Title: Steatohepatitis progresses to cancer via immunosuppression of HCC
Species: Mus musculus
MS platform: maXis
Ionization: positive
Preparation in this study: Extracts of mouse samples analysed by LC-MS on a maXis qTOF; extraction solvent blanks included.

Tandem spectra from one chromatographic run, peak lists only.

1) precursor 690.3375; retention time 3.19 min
**Big peaks** 213.1202 690.3329
**Mid-size peaks** 212.0749 230.0806 636.3031
**Small peaks** 121.0875 164.0621 214.1260 218.0793 219.0753 242.1861 247.1070 248.0926 270.0909 312.1115 319.1252 329.1192 347.1250 351.1810 412.2563 434.1082 442.2069 484.1883 553.1937 562.7547 591.2621 592.0150 608.2831 630.2477 647.2222 648.2125 687.3521 687.7675 688.1194 688.3229 688.7789

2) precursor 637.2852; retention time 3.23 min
**Big peaks** 637.2917
**Mid-size peaks** 84.0804 132.0998 159.0812 213.1199 239.1151 265.1369 313.1538 438.1988 452.2163 478.1927 593.3118 594.3041 619.2731 620.2684 621.2953 634.2784 634.3386 635.2865 635.3461
**Small peaks** 120.0815 131.0664 161.0788 164.0680 215.1147 229.1168 245.1280 253.1336 339.1389 479.2000 503.1270 521.1771 561.0677 591.2885 617.3439 635.2394

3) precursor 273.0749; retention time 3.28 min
**Big peaks** 273.0724
**Mid-size peaks** 123.0442 124.0445 179.0350 214.1793 245.0609 263.0734 271.1487
**Small peaks** 84.0539 85.0298 102.0564 107.0491 121.0649 125.0287 133.1042 134.0699 135.0412 137.0265 137.0594 147.0797 153.0694 159.1007 160.1230 162.0725 165.0191 171.0376 181.0646 198.0778 209.1705 227.0584 233.0788 251.0834 255.1586 256.1153 257.1079 268.0842

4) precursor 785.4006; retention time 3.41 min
**Big peaks** 132.0832 785.3995
**Mid-size peaks** 213.1235 288.1327 387.2029 573.2772 574.2825
**Small peaks** 129.1011 133.0904 141.1125 167.0763 214.1310 215.1448 260.1390 289.1362 312.1006 346.2113 386.4774 388.2054 435.2028 446.3026 529.2899 532.5951 605.8419 643.3174 659.1426 670.3397 689.2182 708.1807 708.3898 710.3613 755.6054 781.3481 781.8527 782.4062 783.2990

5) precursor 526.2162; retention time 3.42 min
**Big peaks** 114.0664 120.0843 494.1900 524.2980 526.2241
**Mid-size peaks** 86.0938 145.0711 162.0562 167.1117 198.1176 215.1279 224.1026 224.1358 227.1841 229.0494 269.1255 273.1805 295.1653 309.1314 326.1311 337.1579 352.1611 353.1100 385.1402 386.1535 447.2558 453.2041 472.2119 481.2553 486.6790 494.0180 505.2757 511.0888 515.7582 523.2670 524.1998

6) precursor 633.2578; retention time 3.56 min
**Big peaks** 474.1697 615.2395 633.2565
**Mid-size peaks** 287.1401 414.1406 446.1813 475.1717 591.2839 616.2493 630.3512 631.3348
**Small peaks** 123.0540 156.0740 157.1422 181.0879 197.1226 231.1333 264.0875 281.1331 297.1168 305.1559 321.1440 337.1177 358.1550 387.1597 428.1498 431.0912 434.1677 457.1650 533.2269 540.2328 592.3044 622.2075 630.6038 631.2265 631.3651

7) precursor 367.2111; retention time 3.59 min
**Big peaks** 367.2065
**Mid-size peaks** 86.0986 136.0754 243.1735 323.1818 331.1846 365.1435 365.2061
**Small peaks** 144.1036 149.0914 151.1000 162.0874 167.0491 169.1100 177.1250 186.0846 191.0673 209.1397 228.1017 237.1598 248.2005 252.0822 256.0963 263.1150 285.1868 303.1975 310.2144 310.6615 324.2488 334.2148 335.0846 349.1964 350.1390 350.2063 351.1249 365.2643

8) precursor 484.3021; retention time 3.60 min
**Big peaks** 484.3003
**Mid-size peaks** 482.2867
**Small peaks** 87.0454 110.0719 120.0824 121.0638 140.0695 153.0951 156.0775 186.1126 192.1304 245.1237 246.1292 257.1611 275.1093 277.2208 309.0811 331.1733 333.2144 367.2015 378.9256 383.1301 404.8629 422.7004 438.2939 439.3042 452.4993 461.7648 465.2672 468.2673 477.2235 481.1735 481.2264 481.3159 481.7724 482.1964

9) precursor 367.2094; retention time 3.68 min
**Big peaks** 367.2059
**Small peaks** 83.0895 85.0296 85.0848 120.0780 122.0995 130.0885 138.0568 153.0938 158.0220 163.1156 167.0644 197.0464 209.0925 224.1529 234.1352 249.1050 253.0696 263.1364 274.1272 279.1593 281.1555 289.1820 293.2147 294.2074 305.1256 307.1275 313.1783 323.1790 324.9085 329.1185 337.2031 349.2011 349.2454 365.1492 365.1789

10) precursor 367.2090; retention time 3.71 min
**Big peaks** 367.2087
**Small peaks** 86.0965 119.0843 121.1001 123.1179 128.0476 145.0983 148.0780 149.1371 165.0693 166.1228 168.0757 173.0458 199.0791 221.1141 221.2822 231.1365 239.1842 243.0959 254.0085 259.0849 265.1670 266.8356 295.1238 306.6994 321.1442 323.1731 324.1528 332.1215 340.1223 347.1141 349.1957 350.2503 365.1147 365.1951 365.2455

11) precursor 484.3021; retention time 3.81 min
**Big peaks** 484.3071
**Mid-size peaks** 349.1347
**Small peaks** 109.1026 123.0797 127.1007 145.0995 147.1158 159.0843 182.0768 188.1016 199.1440 240.0411 250.1188 261.0911 264.1620 277.0975 286.1191 334.1284 345.1461 350.1428 381.1886 383.1680 386.1559 409.1969 419.2590 436.2474 438.2892 443.2550 452.8546 466.1748 466.2769 481.2762 481.3167 482.2585 482.2783 482.3309

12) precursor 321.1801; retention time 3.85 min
**Big peaks** 150.0913 168.1019 178.0861 196.0978 303.1703 321.1769
**Mid-size peaks** 108.0811 126.0895 136.0769 169.1035 275.1738 304.1759
**Small peaks** 83.0858 127.0968 135.0852 147.0436 151.0771 159.0803 160.0787 163.0174 170.1097 179.0851 193.9873 194.0823 197.1035 221.1736 233.1707 247.1382 261.1636 293.1868 294.1932 302.1754 302.7777 313.0509 313.1267 319.1747

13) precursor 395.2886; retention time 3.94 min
**Big peaks** 359.2706
**Mid-size peaks** 99.9248 215.1098 334.1412 354.2207 359.1047 377.2838 379.1954 393.1954 393.2282
**Small peaks** 116.0682 121.9462 125.0621 131.0054 132.1020 133.0681 138.1315 150.0655 195.0919 202.1400 210.0662 268.1568 271.1669 272.0458 273.1877 297.1365 347.1733 356.0671 363.1570 375.2619 376.1365 381.2793 384.1293 393.0452 393.4146 395.2901

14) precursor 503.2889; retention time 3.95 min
**Big peaks** 241.1547 500.2326 503.2904
**Mid-size peaks** 112.0360 114.0683 116.0715 136.0611 137.0437 177.0622 193.0969 213.1593 255.1187 263.1373 265.1907 284.1642 288.0737 299.2337 303.2394 311.1639 359.2015 366.1831 382.7076 386.2121 388.2205 401.6818 415.6929 451.2501 467.2740 476.7221 483.2884 484.2863 486.1141 500.3341 501.1549 501.1920 501.2377

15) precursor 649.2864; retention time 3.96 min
**Big peaks** 305.1493 617.2630 649.2877
**Mid-size peaks** 418.1757 476.1856 477.1864 478.1937 618.2625
**Small peaks** 86.0975 174.0538 177.0586 178.0561 190.0484 200.0917 204.0690 212.0984 216.1442 287.1023 287.1404 288.1351 306.1548 313.1135 372.1654 400.2094 401.1944 408.1840 419.1819 450.2036 508.2039 509.2285 512.1943 526.2697 575.2542 618.2993 646.3659 647.2936

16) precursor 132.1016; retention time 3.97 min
**Big peaks** 132.1039
**Mid-size peaks** 86.0983
**Small peaks** 75.0095 113.9696 115.9617 125.0581

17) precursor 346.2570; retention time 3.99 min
**Big peaks** 346.2568
**Mid-size peaks** 111.0824 116.0681 137.0921 160.1362 194.0798 202.1132 206.1247 224.1258 231.1141 236.1376 237.1633 243.0792 275.1993 276.2065 291.1978 294.2157 302.8073 303.6692 311.2131 326.1727 336.1558
**Small peaks** 123.0831 145.0552 177.0508 178.0856 180.1116 188.0761 195.0555 207.0963 280.9734 308.1918 313.0208 326.2352 330.1651 337.8280

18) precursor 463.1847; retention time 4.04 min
**Big peaks** 463.1840
**Small peaks** 90.0553 110.0704 117.0594 138.0594 144.0430 157.1003 158.1032 165.1252 173.1286 184.0737 185.1546 195.0847 204.0802 206.0796 208.1446 234.1930 249.1898 255.1542 258.0981 289.1866 291.9902 371.2356 384.4370 391.4403 409.2480 420.2971 422.2807 429.2697 443.3178 445.2929 452.1650 460.5486 461.1080 461.1901 461.2444

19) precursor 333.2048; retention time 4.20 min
**Big peaks** 302.1569 310.6726 324.1758 331.1951 333.2016
**Mid-size peaks** 83.0619 123.0780 129.0545 130.0342 157.0338 165.0836 170.1620 175.1107 181.0451 192.1630 208.1127 222.1099 248.1362 257.1361 258.1580 259.1454 263.1369 266.1537 272.1337 275.9987 277.1771 280.1321 283.1652 286.1400 289.2175 291.1539 298.1206 303.1566 311.1848 321.6846 331.1234

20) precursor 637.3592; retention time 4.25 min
**Big peaks** 466.2332 467.2439 591.3176 637.3615
**Mid-size peaks** 468.2471 592.3242
**Small peaks** 86.0993 158.0818 211.1254 227.1179 271.1449 295.2364 299.1357 335.1951 343.1632 344.1802 406.2170 408.2218 422.2548 438.1977 452.2193 469.2589 497.2167 573.3121 591.2657 593.3221 604.1697 617.3044 634.3292 635.1503 635.3271 635.3827

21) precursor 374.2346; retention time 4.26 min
**Big peaks** 374.2353
**Mid-size peaks** 88.0775 123.1142 229.1548 260.1875 313.2159 354.2725 367.6807 372.2256 372.2688
**Small peaks** 107.0512 137.0630 151.1124 152.8873 161.1314 186.0916 202.0869 209.1423 239.0267 239.1805 243.2057 261.2268 263.1298 269.1071 269.1418 301.1307 314.1504 315.3361 334.1557 337.2372 339.2375 341.1902 355.1658 355.2665 357.2114 363.2164

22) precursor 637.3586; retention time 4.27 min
**Big peaks** 466.2385 467.2385 468.2519 591.3224 637.3566
**Mid-size peaks** 86.0943 136.0745 145.0668 176.1132 178.0821 195.1402 197.1309 217.0789 217.1385 284.1237 315.1649 343.1644 392.2016 405.1593 438.1973 494.1854 579.2360 590.2275 592.3187 593.3375 601.0640 617.2920 619.3471 630.3300 634.3465 635.0277 635.3043 635.3818 635.7861
**Small peaks** 135.0369 273.1825

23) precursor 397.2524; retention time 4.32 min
**Big peaks** 397.2498
**Mid-size peaks** 395.2397
**Small peaks** 126.0764 127.0879 128.9341 130.0475 131.0916 149.1322 208.0957 211.1543 257.1519 270.0550 271.1644 278.0970 287.1288 288.0544 288.0771 289.1754 296.8683 304.1092 309.1581 311.2025 318.2665 348.2415 355.1906 356.2340 361.2722 368.2686 370.2267 377.1490 379.2866 379.6989 381.3159 387.8078 389.2354 395.2867

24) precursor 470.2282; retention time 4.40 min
**Big peaks** 303.0474 345.1416 470.2293
**Mid-size peaks** 158.1174 304.0517 346.1472
**Small peaks** 129.0681 161.1245 171.0766 180.0965 181.1084 195.1161 201.0058 213.1255 225.1085 229.0426 236.1230 239.1551 241.0848 249.1676 273.1222 315.6925 321.0940 345.0831 347.1483 417.1008 423.3313 428.2892 443.0445 453.3125 455.3036 467.2655 467.3179 468.2238 468.2846 468.3389

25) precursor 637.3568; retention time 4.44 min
**Big peaks** 466.2331 591.3260
**Mid-size peaks** 239.1130 271.0569 299.1392 358.1514 369.1462 375.2253 387.1900 406.2107 513.2757 635.3260 635.8156 637.3475
**Small peaks** 121.0654 134.0487 248.1003 268.0905 279.1119 292.1687 339.1269 355.1776 467.2352 468.2322 500.2004 512.2811 573.2761 588.9166 592.3112 592.3528 608.8489 612.2977 619.2751 626.5425 634.3337 635.2199

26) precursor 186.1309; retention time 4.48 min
**Big peaks** 163.1147
**Mid-size peaks** 99.0616 127.1003 164.0285
**Small peaks** 75.0261 77.0326 98.9680 100.9916 111.1175 140.9219 140.9940 144.9904 145.0708 145.1046 146.0232 155.0599 158.8946 161.1909 162.9897 165.9458 169.1239 176.0906 181.0288 186.1273

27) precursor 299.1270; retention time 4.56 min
**Big peaks** 107.0497 133.0647 281.1135 299.1310
**Mid-size peaks** 108.0518 231.0751 245.1107 263.1082
**Small peaks** 78.9325 85.0641 121.0635 128.0665 131.0822 134.0610 149.0577 153.1315 158.0790 177.0784 201.1256 203.0858 207.0741 209.1077 221.1023 232.0863 235.1144 237.1687 240.1270 248.1410 249.1071 253.1186 254.0992 254.1849 258.1355 262.1266 282.1097 285.0520

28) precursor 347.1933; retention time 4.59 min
**Big peaks** 107.0854 119.0843 147.0819 162.0895 171.1149 195.0829 199.1171 201.1336 218.1406 245.1302 257.1646 258.1686 281.1668 295.2224 301.1482 302.1627 306.1982 313.1931 326.7305 331.1839 331.2273 345.1512
**Mid-size peaks** 94.0685 133.0996 243.0343 245.0815 249.1310 252.1869 271.1077 274.1665 275.1956 285.1545 307.7124 310.1672 321.0842 329.2864

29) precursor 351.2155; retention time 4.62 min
**Big peaks** 351.2107
**Mid-size peaks** 156.0786 175.0732 249.1957 257.1862 283.1389 307.1407 331.1878 333.2014 349.2563
**Small peaks** 101.0603 116.0051 117.0634 119.0834 135.1200 148.1217 161.0939 178.0777 187.1171 193.0851 193.1134 197.0738 226.1145 246.1274 251.1781 259.0860 264.0556 280.1379 293.0526 295.1653 299.1310 315.1206 317.1976 319.1656 334.1842 343.2169

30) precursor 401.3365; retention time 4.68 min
**Big peaks** 401.3405
**Mid-size peaks** 366.2997 383.3264 399.3172
**Small peaks** 94.0660 119.0485 119.0792 131.0947 132.0613 140.1074 143.0840 147.0441 152.1066 178.0974 186.0901 225.1653 228.1123 257.1525 267.2114 288.1609 292.0833 300.1984 334.6819 338.2199 339.1990 341.1003 348.2802 366.2094 377.2480 377.8107 381.0240 381.2663 381.6631 386.2674 398.8517 399.2635
